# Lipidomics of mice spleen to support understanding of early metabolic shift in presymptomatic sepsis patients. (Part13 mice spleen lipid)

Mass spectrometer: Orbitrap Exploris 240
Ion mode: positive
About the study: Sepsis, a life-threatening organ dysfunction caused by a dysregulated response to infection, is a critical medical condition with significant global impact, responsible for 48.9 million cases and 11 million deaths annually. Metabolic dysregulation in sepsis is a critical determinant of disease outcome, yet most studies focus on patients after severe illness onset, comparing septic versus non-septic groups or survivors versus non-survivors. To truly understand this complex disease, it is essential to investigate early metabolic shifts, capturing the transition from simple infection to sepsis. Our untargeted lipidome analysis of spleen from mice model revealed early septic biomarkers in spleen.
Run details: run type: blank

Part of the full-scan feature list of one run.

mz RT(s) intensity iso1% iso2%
728.536 1158 7.4e4 - -
251.000 1158 6.5e4 - -
598.222 1158 6.0e4 - -
861.632 1158 5.0e4 - -
895.335 1159 6.4e4 - -
447.118 1159 5.1e4 - -
584.438 1159 7.2e4 - -
894.661 1159 5.9e4 - -
933.693 1160 9.0e4 89 -
743.545 1160 6.7e4 - -
402.358 1160 6.6e4 - -
834.615 1160 6.5e4 - -
732.447 1160 6.1e4 - -
1021.702 1160 5.7e4 - -
1034.823 1160 5.5e4 - -
565.855 1160 5.2e4 - -
527.435 1161 1.1e5 - -
817.943 1161 9.3e4 - -
450.415 1161 8.9e4 - -
817.276 1161 8.7e4 - -
914.679 1161 6.7e4 - -
480.426 1161 6.2e4 - -
808.594 1161 5.7e4 - -
672.491 1161 7.8e4 - -
513.322 1161 7.3e4 - -
535.335 1161 6.3e4 - -
385.179 1161 6.0e4 - -
673.494 1161 5.6e4 - -
652.412 1161 4.8e4 - -
745.548 1162 9.9e4 - -
568.348 1162 5.1e4 - -
796.745 1162 5.1e4 - -
673.415 1163 5.6e4 - -
854.624 1163 5.0e4 - -
379.917 1163 5.0e4 - -
914.347 1163 8.9e4 - -
607.960 1163 7.2e4 - -
615.454 1163 5.9e4 - -
772.567 1164 1.2e5 - -
663.166 1164 8.2e4 - -
1042.770 1164 6.7e4 - -
1063.785 1164 6.5e4 - -
734.526 1164 6.5e4 - -
825.603 1164 5.6e4 - -
541.450 1164 4.9e4 - -
818.593 1165 1.2e5 - -
850.251 1165 7.1e4 - -
425.364 1165 6.9e4 - -
237.083 1165 6.0e4 - -
1101.815 1165 5.4e4 - -
807.591 1165 4.9e4 - -
485.388 1165 4.8e4 - -
210.110 1165 1.2e5 - -
760.230 1165 8.0e4 - -
875.987 1166 7.4e4 - -
840.625 1166 7.1e4 - -
788.577 1166 7.0e4 - -
991.734 1166 6.5e4 - -
365.105 1166 5.2e4 - -
298.082 1166 5.0e4 - -
749.549 1167 7.6e4 - -
593.442 1167 6.5e4 - -
983.715 1167 6.0e4 - -
735.874 1167 5.8e4 - -
571.429 1167 5.7e4 - -
763.067 1167 5.6e4 - -
691.506 1167 5.1e4 - -
604.791 1168 8.5e4 - -
543.842 1168 7.3e4 - -
775.689 1168 6.9e4 - -
573.359 1168 6.0e4 - -
682.514 1168 5.9e4 - -
469.295 1168 5.5e4 - -
613.164 1168 5.5e4 - -
559.425 1168 5.4e4 - -
342.191 1168 4.9e4 - -
520.436 1168 4.9e4 - -
300.202 1168 4.8e4 - -
389.112 1169 5.2e4 - -
631.393 1169 5.1e4 - -
1100.813 1169 4.8e4 - -
775.066 1169 7.7e4 - -
728.535 1169 7.5e4 - -
464.431 1169 7.0e4 - -
787.076 1169 6.9e4 - -
906.669 1169 6.2e4 - -
794.580 1169 5.9e4 - -
557.348 1169 5.3e4 - -
835.223 1169 5.2e4 - -
760.551 1170 7.3e4 - -
565.855 1170 6.0e4 - -
861.631 1170 4.8e4 - -
753.562 1171 1.0e5 - -
767.563 1171 8.9e4 - -
661.495 1171 6.3e4 - -
876.638 1171 5.6e4 - -
1043.777 1171 4.7e4 - -
837.291 1171 9.7e4 - -
875.318 1171 6.3e4 - -
769.565 1171 6.0e4 - -
229.109 1172 9.2e4 - -
521.830 1172 7.7e4 - -
937.571 1172 7.3e4 - -
256.300 1172 5.6e4 - -
464.131 1172 5.3e4 - -
281.905 1172 5.3e4 - -
225.043 1172 5.0e4 - -
821.603 1173 6.4e4 - -
598.222 1173 5.6e4 - -
615.454 1173 5.5e4 - -
1080.791 1173 5.1e4 - -
891.649 1173 5.1e4 - -
806.592 1174 6.7e4 - -
1021.701 1174 5.1e4 - -
652.411 1174 4.9e4 - -
780.572 1175 8.4e4 - -
914.347 1175 7.8e4 - -
719.536 1175 7.6e4 - -
956.709 1175 6.9e4 - -
1130.333 1175 6.7e4 - -
746.260 1175 5.7e4 - -
811.105 1175 1.3e5 - -
497.425 1175 6.1e4 - -
789.482 1175 5.4e4 - -
695.523 1175 4.9e4 - -
714.529 1176 5.7e4 - -
623.804 1176 5.5e4 - -
1159.357 1176 5.0e4 - -
800.717 1177 5.9e4 - -
624.236 1177 5.1e4 - -
666.001 1177 9.2e4 - -
755.554 1177 7.3e4 - -
981.597 1177 6.7e4 - -
909.556 1177 5.8e4 - -
791.589 1178 1.0e5 - -
834.616 1178 7.9e4 - -
972.720 1178 6.3e4 - -
905.662 1178 6.0e4 - -
607.960 1178 6.0e4 - -
815.596 1178 5.9e4 - -
439.382 1178 5.7e4 - -
385.179 1178 5.6e4 - -
673.414 1178 5.4e4 - -
705.520 1178 5.3e4 - -
836.623 1179 9.8e4 - -
772.568 1179 8.9e4 - -
749.549 1179 8.0e4 - -
740.884 1179 5.1e4 - -
848.628 1179 7.9e4 - -
832.240 1179 6.5e4 - -
584.359 1179 6.3e4 - -
543.842 1179 5.9e4 - -
876.640 1179 5.8e4 - -
760.057 1179 5.3e4 - -
288.290 1179 5.0e4 - -
1043.771 1180 7.4e4 - -
752.886 1180 6.7e4 - -
718.530 1180 6.3e4 - -
628.464 1180 6.3e4 - -
604.456 1181 7.2e4 - -
674.504 1181 6.8e4 - -
682.514 1181 6.7e4 - -
519.139 1181 5.2e4 - -
553.407 1181 5.0e4 - -
821.504 1181 5.0e4 - -
557.348 1181 7.2e4 - -
796.583 1181 6.5e4 - -
755.222 1181 6.2e4 - -
855.971 1181 5.8e4 - -
908.260 1181 5.5e4 - -
953.375 1181 5.2e4 - -
788.578 1182 8.9e4 - -
578.437 1182 8.6e4 - -
779.579 1182 6.6e4 - -
757.555 1182 6.2e4 - -
464.131 1182 5.5e4 - -
1021.702 1182 5.0e4 - -
927.189 1182 1.2e5 - -
687.507 1182 9.4e4 - -
568.349 1182 5.7e4 - -
819.593 1182 5.3e4 - -
500.379 1182 4.8e4 - -
556.174 1182 4.8e4 - -
978.762 1183 7.0e4 - -
983.717 1183 6.6e4 - -
991.735 1183 5.7e4 - -
661.496 1183 5.6e4 - -
894.663 1183 5.5e4 160 -
551.345 1183 5.3e4 - -
784.574 1183 5.3e4 - -
1080.794 1183 5.2e4 - -
914.680 1184 6.4e4 - -
833.604 1184 5.4e4 - -
477.302 1184 5.4e4 - -
851.252 1184 5.4e4 - -
780.570 1184 5.0e4 - -
485.388 1184 4.8e4 - -
857.630 1184 6.3e4 - -
614.449 1184 4.8e4 - -
656.494 1185 5.5e4 - -
